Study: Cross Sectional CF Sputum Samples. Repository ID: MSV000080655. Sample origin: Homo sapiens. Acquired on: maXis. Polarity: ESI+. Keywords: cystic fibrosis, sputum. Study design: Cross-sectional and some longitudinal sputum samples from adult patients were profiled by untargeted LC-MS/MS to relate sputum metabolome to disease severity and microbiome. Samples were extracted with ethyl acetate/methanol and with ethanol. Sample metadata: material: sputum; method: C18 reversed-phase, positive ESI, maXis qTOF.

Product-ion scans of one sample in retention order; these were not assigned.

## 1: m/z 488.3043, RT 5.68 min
masses: [445.2621, 176.9690, 446.2636, 447.2718, 120.9369, 488.3016, 183.1907, 194.9823, 365.3295, 163.9835, 219.1572, 375.1563, 470.2930, 132.9566]
heights: [999, 466, 401, 198, 179, 178, 119, 100, 96, 89, 89, 89, 89, 88]

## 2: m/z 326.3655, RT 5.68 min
masses: [326.3649, 186.1980, 187.2020, 184.1813, 170.1563, 172.0133, 185.1860, 300.0408, 52.0374, 291.0422, 183.1611, 163.7926, 226.2360, 86.1022]
heights: [999, 596, 225, 72, 56, 52, 49, 46, 43, 42, 41, 40, 40, 38]

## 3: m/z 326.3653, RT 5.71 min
masses: [326.3622, 186.2011, 229.1460, 219.1631, 184.0610, 171.0497, 185.1842, 187.1956, 184.1838, 255.2789, 310.2996, 111.0545, 284.2951, 183.0939]
heights: [999, 487, 98, 88, 82, 81, 81, 81, 76, 70, 66, 60, 58, 53]

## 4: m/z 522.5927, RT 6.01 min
masses: [522.5918, 270.2962, 140.0370, 241.0864, 271.3032, 86.0609, 124.9642, 133.0532, 258.0983, 472.2921, 368.4107, 171.0135, 261.2314, 372.9309]
heights: [999, 58, 31, 24, 23, 22, 22, 22, 22, 21, 21, 20, 20, 20]

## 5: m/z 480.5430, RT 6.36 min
masses: [480.5432, 256.2426, 84.9876, 256.2840, 242.2694, 377.2046, 108.0451, 254.2715, 365.0413, 343.3029, 220.1446, 195.0423, 184.1907, 223.0450]
heights: [999, 71, 64, 59, 59, 59, 56, 56, 56, 55, 53, 52, 50, 50]

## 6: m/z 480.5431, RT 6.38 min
masses: [480.5431, 83.0100, 117.0405, 461.8305, 97.0655, 156.0565, 196.0960, 219.1958, 116.0187, 258.2260, 296.3165, 299.0434, 395.4587, 450.2833]
heights: [999, 72, 71, 69, 65, 64, 59, 59, 56, 54, 54, 52, 52, 52]

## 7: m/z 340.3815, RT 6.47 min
masses: [340.3815, 324.3170, 296.1385, 227.1283, 322.1888, 124.0766, 288.2072, 135.0121, 122.0494, 95.0482, 149.1111, 202.0654, 222.7658, 160.0207]
heights: [999, 167, 125, 116, 113, 102, 102, 94, 84, 83, 83, 83, 83, 78]

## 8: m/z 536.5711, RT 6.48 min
masses: [536.5710, 282.2636, 264.2507, 283.2651, 281.2813, 284.2806, 285.2750, 252.2438, 280.9765, 443.2365, 88.0378, 520.9240, 252.2830, 280.1007]
heights: [999, 165, 104, 81, 79, 73, 56, 41, 36, 36, 35, 34, 33, 33]

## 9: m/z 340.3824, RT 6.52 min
masses: [340.3818, 84.0442, 233.2027, 252.1313, 296.3162, 222.2052, 163.0505, 164.9985, 329.2460, 338.1432, 264.2538, 297.1895, 302.2005, 95.0520]
heights: [999, 139, 105, 95, 95, 94, 92, 90, 89, 89, 87, 87, 86, 82]

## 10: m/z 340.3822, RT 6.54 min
masses: [340.3829, 324.3088, 296.1375, 105.0014, 135.0880, 131.0537, 173.1117, 241.2684, 107.0531, 77.0926, 97.0654, 81.0198, 280.1507, 294.0815]
heights: [999, 177, 157, 96, 91, 90, 80, 80, 78, 76, 75, 74, 72, 72]

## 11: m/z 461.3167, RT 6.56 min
masses: [461.3152, 214.1040, 157.1140, 445.3822, 135.0953, 459.3390, 263.1403, 239.1793, 439.1363, 355.2025, 297.2584, 110.0260, 232.1597, 162.1050]
heights: [999, 109, 106, 103, 100, 100, 92, 88, 85, 83, 80, 79, 79, 77]

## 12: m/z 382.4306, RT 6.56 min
masses: [382.4317, 109.0679, 377.7490, 257.2047, 237.2431, 255.0919, 79.0131, 200.0892, 290.1107, 81.9894, 175.1516, 214.1010, 294.1372, 186.1996]
heights: [999, 259, 114, 110, 107, 105, 94, 94, 94, 92, 90, 89, 87, 85]

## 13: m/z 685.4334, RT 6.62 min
masses: [685.4353, 552.3218, 553.3430, 609.4008, 496.2753, 90.9400, 378.2015, 184.0722, 661.7072, 99.0426, 345.2805, 628.4427, 213.0872, 475.8546]
heights: [999, 130, 118, 98, 96, 89, 86, 85, 85, 78, 75, 75, 74, 74]

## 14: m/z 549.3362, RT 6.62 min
masses: [549.3378, 225.0551, 490.3134, 489.3158, 377.1817, 270.3022, 161.0331, 189.0325, 433.2502, 534.5601, 88.0398, 507.5765, 218.1611, 227.0686]
heights: [999, 556, 500, 473, 430, 398, 368, 329, 279, 246, 243, 237, 227, 227]

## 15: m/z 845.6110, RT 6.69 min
masses: [184.0497, 780.5484, 845.6084, 781.5483, 787.5526, 721.4786, 146.9579, 842.6097, 784.5792, 843.6120, 298.1020, 279.0678, 784.5228, 785.5513]
heights: [999, 270, 213, 175, 116, 101, 100, 94, 93, 90, 84, 84, 82, 75]

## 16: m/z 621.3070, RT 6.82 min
masses: [509.1793, 279.0984, 223.0323, 453.1134, 335.1631, 215.1220, 510.1836, 271.1900, 565.2410, 297.1107, 433.1478, 621.3090, 336.1661, 454.1166]
heights: [999, 856, 694, 682, 380, 327, 251, 218, 215, 212, 159, 156, 143, 130]

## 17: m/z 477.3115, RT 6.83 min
masses: [477.3099, 153.0275, 171.0407, 365.1842, 125.0293, 256.2884, 305.1588, 154.0321, 417.2857, 295.1709, 167.0763, 173.0448, 142.9792, 299.0466]
heights: [999, 592, 420, 383, 216, 214, 205, 193, 189, 149, 133, 129, 118, 118]

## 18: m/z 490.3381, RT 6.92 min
masses: [361.1819, 305.1156, 417.2465, 362.1838, 249.0496, 418.2515, 306.1197, 473.3087, 363.1920, 270.2961, 474.3102, 242.2659, 268.2828, 177.0695]
heights: [999, 467, 401, 261, 148, 115, 111, 77, 63, 54, 42, 40, 32, 31]

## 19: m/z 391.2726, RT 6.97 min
masses: [148.9955, 66.0976, 307.0862, 174.1083, 349.1695, 148.8878, 172.0628, 306.2959, 150.0047, 343.1774, 150.0400, 133.0553, 167.0044, 331.1824]
heights: [999, 103, 95, 93, 92, 90, 85, 84, 82, 82, 80, 74, 71, 71]

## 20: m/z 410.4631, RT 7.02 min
masses: [410.4630, 270.3061, 280.2873, 138.0534, 190.1202, 253.1872, 285.8666, 186.1985, 130.1290, 256.1696, 368.2390, 362.3421, 109.0656, 193.9249]
heights: [999, 71, 55, 54, 53, 53, 49, 46, 44, 43, 43, 42, 41, 41]

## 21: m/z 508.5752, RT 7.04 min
masses: [508.5745, 256.2827, 133.0576, 256.2435, 270.2982, 284.2785, 199.1115, 254.2383, 243.8476, 390.3437, 425.9637, 262.0383, 271.2774, 295.2495]
heights: [999, 42, 36, 33, 28, 24, 21, 21, 20, 20, 20, 20, 20, 20]

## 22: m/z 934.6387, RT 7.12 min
masses: [527.2944, 637.2955, 694.3586, 693.3600, 749.4264, 472.2396, 415.1706, 471.2308, 581.2341, 184.0480, 638.2994, 750.4253, 582.2387, 675.3484]
heights: [999, 964, 831, 768, 752, 676, 652, 638, 602, 540, 540, 510, 402, 358]

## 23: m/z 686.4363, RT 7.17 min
masses: [686.4351, 184.0491, 553.3358, 549.4798, 359.0192, 71.0580, 356.0609, 297.2616, 666.4532, 383.1385, 227.9409, 233.1664, 281.0464, 337.2738]
heights: [999, 134, 90, 58, 55, 55, 55, 47, 47, 44, 43, 43, 42, 42]

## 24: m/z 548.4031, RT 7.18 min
masses: [376.3854, 394.3979, 548.4097, 123.0929, 104.0763, 377.3845, 280.1040, 270.3058, 133.0530, 283.2705, 546.3819, 226.8586, 282.2676, 474.3692]
heights: [999, 513, 284, 226, 223, 217, 211, 209, 206, 200, 194, 191, 191, 185]

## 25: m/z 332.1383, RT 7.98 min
masses: [149.0324, 104.9994, 60.0782, 105.0217, 91.0657, 106.0062, 230.0467, 231.1034, 82.9846, 58.0177, 128.1674, 140.0203, 210.0416, 214.0193]
heights: [999, 547, 157, 155, 150, 144, 144, 130, 128, 125, 125, 112, 112, 112]
